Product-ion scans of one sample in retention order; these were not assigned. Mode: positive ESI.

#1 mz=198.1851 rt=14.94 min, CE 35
58.089 [3]  83.100 [100]  99.095 [4]
105.005 [10]  109.112 [14]  110.139 [10]
111.116 [50]  121.115 [50]  128.097 [21]
137.155 [4]  138.166 [11]  139.180 [13]
168.116 [4]  177.117 [14]  178.199 [5]
180.176 [37]  181.168 [8]  189.180 [3]

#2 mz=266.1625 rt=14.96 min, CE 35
123.108 [24]  159.151 [1]  165.048 [11]
184.218 [14]  202.117 [1]  222.164 [14]
223.226 [1]  230.930 [1]  238.022 [2]
248.156 [5]  249.163 [4]  257.709 [100]

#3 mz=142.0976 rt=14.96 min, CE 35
60.021 [16]  72.093 [2]  79.048 [2]
81.104 [6]  94.856 [3]  96.125 [8]
97.076 [3]  97.995 [100]  107.148 [4]
114.072 [23]  124.144 [42]  132.113 [2]
133.158 [13]  140.133 [1]

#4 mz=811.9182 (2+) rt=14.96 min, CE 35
666.133 [8]  666.933 [10]  680.190 [22]
680.926 [48]  723.273 [14]  728.480 [8]
736.754 [46]  737.495 [100]  788.957 [31]
794.539 [9]  995.664 [5]  1066.486 [6]
1067.497 [6]  1164.491 [6]  1165.538 [13]
1166.478 [17]  1222.552 [5]  1223.517 [9]

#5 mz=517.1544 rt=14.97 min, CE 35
163.053 [100]  306.988 [8]  323.133 [1]
324.221 [6]  324.996 [44]  354.089 [3]
355.063 [3]  429.334 [4]  430.186 [1]
472.458 [1]  498.357 [3]  499.202 [4]

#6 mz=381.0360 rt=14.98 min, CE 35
312.012 [35]  313.010 [100]  363.290 [1]

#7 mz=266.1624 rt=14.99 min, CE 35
123.101 [100]  137.128 [2]  163.123 [3]
165.042 [44]  177.046 [3]  184.230 [50]
201.997 [4]  222.223 [39]  223.219 [4]
231.120 [3]  237.979 [4]  248.241 [15]
249.197 [8]  258.263 [33]  259.180 [1]

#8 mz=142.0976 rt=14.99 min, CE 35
70.101 [3]  70.919 [2]  83.073 [4]
96.131 [5]  97.090 [7]  98.035 [100]
99.073 [1]  106.987 [2]  112.896 [2]
114.151 [21]  124.111 [55]  133.105 [2]

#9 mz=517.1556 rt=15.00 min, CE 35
163.053 [100]  307.104 [8]  324.156 [4]
324.924 [45]  354.144 [2]  355.104 [1]
498.252 [2]  499.217 [2]

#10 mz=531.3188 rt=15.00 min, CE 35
165.115 [4]  177.052 [2]  221.235 [9]
222.223 [53]  236.232 [7]  264.105 [2]
293.207 [95]  349.274 [2]  350.253 [3]
367.282 [47]  368.027 [2]  369.067 [2]
457.263 [31]  474.249 [13]  495.220 [2]
513.156 [14]  514.297 [100]  515.335 [3]

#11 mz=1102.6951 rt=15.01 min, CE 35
339.214 [8]  485.290 [20]  486.269 [19]
607.287 [7]  608.271 [11]  647.245 [14]
648.277 [30]  665.272 [85]  666.343 [100]
746.170 [5]  835.176 [7]  860.363 [6]
874.126 [4]  892.347 [6]  893.406 [12]
971.532 [8]  1044.447 [22]  1084.481 [48]

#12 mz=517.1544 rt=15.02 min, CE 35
163.021 [100]  307.137 [6]  324.095 [5]
325.001 [45]  354.389 [1]  355.122 [1]
498.141 [1]  499.112 [3]

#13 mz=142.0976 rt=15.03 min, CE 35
69.014 [4]  98.011 [82]  113.954 [24]
124.077 [100]  133.136 [13]  136.093 [3]

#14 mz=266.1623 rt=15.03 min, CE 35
123.109 [96]  159.132 [3]  163.117 [25]
165.184 [49]  166.165 [3]  175.007 [2]
177.072 [3]  184.180 [39]  184.900 [4]
202.052 [7]  222.111 [100]  223.078 [8]
238.062 [14]  239.224 [3]  248.280 [19]
249.258 [26]  251.154 [5]  258.729 [2]

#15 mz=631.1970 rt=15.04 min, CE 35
254.959 [2]  261.187 [2]  289.131 [3]
307.186 [34]  308.332 [3]  363.236 [3]
426.909 [3]  451.106 [3]  463.128 [6]
468.382 [5]  469.029 [100]  488.676 [2]
500.568 [5]  525.394 [4]  587.605 [3]
601.555 [2]  612.684 [3]  613.350 [9]

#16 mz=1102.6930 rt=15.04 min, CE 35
339.310 [6]  340.321 [4]  391.151 [6]
485.266 [16]  486.290 [24]  607.351 [9]
608.466 [5]  633.434 [5]  647.444 [24]
648.411 [26]  665.266 [71]  666.327 [100]
892.460 [13]  893.431 [8]  971.433 [8]
989.486 [6]  1044.432 [16]  1084.536 [46]

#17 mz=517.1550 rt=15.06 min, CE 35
163.081 [100]  307.065 [8]  324.759 [51]
355.005 [2]  369.128 [2]  498.174 [2]
499.323 [3]

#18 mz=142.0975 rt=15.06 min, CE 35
81.098 [1]  98.031 [36]  101.105 [1]
114.118 [12]  124.065 [100]  125.156 [12]

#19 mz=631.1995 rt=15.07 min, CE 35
300.984 [5]  307.175 [23]  333.317 [3]
347.094 [3]  355.221 [3]  415.222 [2]
433.271 [2]  448.661 [3]  451.039 [3]
459.024 [2]  462.981 [18]  469.146 [100]
500.306 [3]  516.393 [8]  584.868 [3]
588.382 [5]  599.261 [6]  613.171 [6]

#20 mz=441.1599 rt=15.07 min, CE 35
238.284 [15]  247.029 [15]  276.331 [13]
278.978 [62]  289.902 [13]  315.166 [11]
321.085 [15]  336.307 [16]  345.200 [40]
352.124 [13]  359.329 [26]  360.105 [21]
394.961 [54]  416.665 [15]  423.102 [100]
423.920 [14]  432.403 [15]  433.170 [15]

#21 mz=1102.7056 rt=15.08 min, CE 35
485.286 [14]  486.254 [19]  487.315 [6]
608.335 [11]  647.226 [20]  648.257 [17]
665.231 [61]  666.309 [100]  835.345 [5]
860.575 [4]  892.150 [13]  893.413 [7]
971.451 [6]  989.291 [4]  1043.350 [5]
1044.385 [30]  1074.430 [4]  1084.569 [45]

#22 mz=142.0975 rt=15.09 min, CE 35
98.038 [16]  124.059 [100]  124.985 [2]

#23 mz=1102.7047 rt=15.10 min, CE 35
339.205 [5]  485.194 [13]  486.354 [18]
487.273 [11]  504.265 [5]  607.259 [6]
608.290 [6]  647.248 [18]  648.245 [30]
665.204 [50]  666.322 [100]  874.441 [4]
892.347 [6]  893.235 [10]  971.398 [14]
989.457 [9]  1044.366 [23]  1084.635 [39]

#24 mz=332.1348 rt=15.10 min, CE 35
127.098 [3]  145.004 [6]  153.073 [11]
163.032 [8]  170.072 [16]  173.081 [5]
180.085 [68]  193.111 [4]  201.010 [6]
219.027 [100]  231.107 [5]  242.913 [4]
261.104 [50]  279.089 [62]  297.283 [3]
314.263 [20]  315.043 [8]  322.731 [3]

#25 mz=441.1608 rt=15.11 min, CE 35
261.152 [12]  278.230 [14]  279.115 [37]
294.216 [18]  309.157 [8]  326.793 [9]
334.187 [12]  345.216 [32]  352.157 [13]
359.033 [14]  366.364 [22]  367.193 [21]
395.145 [60]  411.406 [11]  423.088 [100]
424.067 [13]  431.699 [17]  432.486 [27]

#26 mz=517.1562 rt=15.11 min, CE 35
163.114 [100]  249.186 [6]  268.231 [3]
307.189 [9]  324.853 [36]  355.133 [6]
356.387 [3]  364.964 [5]  369.146 [8]
384.304 [3]  385.246 [3]  395.373 [3]
403.186 [5]  427.114 [4]  450.945 [3]
481.437 [3]  498.838 [20]  507.775 [8]

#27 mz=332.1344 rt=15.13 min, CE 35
127.158 [3]  153.054 [10]  163.107 [9]
170.036 [17]  173.179 [3]  180.132 [67]
193.141 [5]  200.906 [5]  218.995 [100]
231.141 [3]  233.059 [3]  243.117 [5]
260.976 [51]  279.058 [63]  297.039 [2]
313.359 [2]  314.192 [5]  314.963 [13]

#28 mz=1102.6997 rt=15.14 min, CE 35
339.081 [6]  485.311 [22]  486.338 [23]
607.254 [13]  608.165 [10]  632.487 [5]
647.369 [31]  648.298 [31]  665.266 [87]
666.233 [100]  834.626 [8]  876.437 [5]
892.154 [8]  893.284 [9]  971.489 [6]
989.306 [11]  1044.416 [26]  1084.602 [42]

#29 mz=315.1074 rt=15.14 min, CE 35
173.169 [5]  206.141 [14]  219.206 [12]
227.188 [5]  239.234 [8]  245.140 [4]
246.228 [5]  249.079 [9]  251.101 [21]
255.270 [10]  261.190 [9]  269.292 [100]
272.987 [17]  274.736 [6]  279.268 [17]
286.838 [20]  297.093 [48]  297.969 [14]

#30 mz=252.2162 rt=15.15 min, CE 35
127.170 [3]  149.829 [2]  151.080 [19]
166.996 [4]  168.939 [2]  177.982 [4]
182.189 [12]  204.161 [2]  207.170 [100]
209.203 [3]  211.195 [3]  220.159 [5]
222.016 [3]  223.262 [4]  224.266 [9]
228.967 [4]  237.149 [6]  238.075 [3]

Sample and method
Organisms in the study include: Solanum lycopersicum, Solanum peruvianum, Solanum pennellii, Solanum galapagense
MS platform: LTQ-FT (Thermo Fisher Scientific)
Sample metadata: tissue: fruit; cultivar: LA0372; organism: Solanum peruvianum
Project: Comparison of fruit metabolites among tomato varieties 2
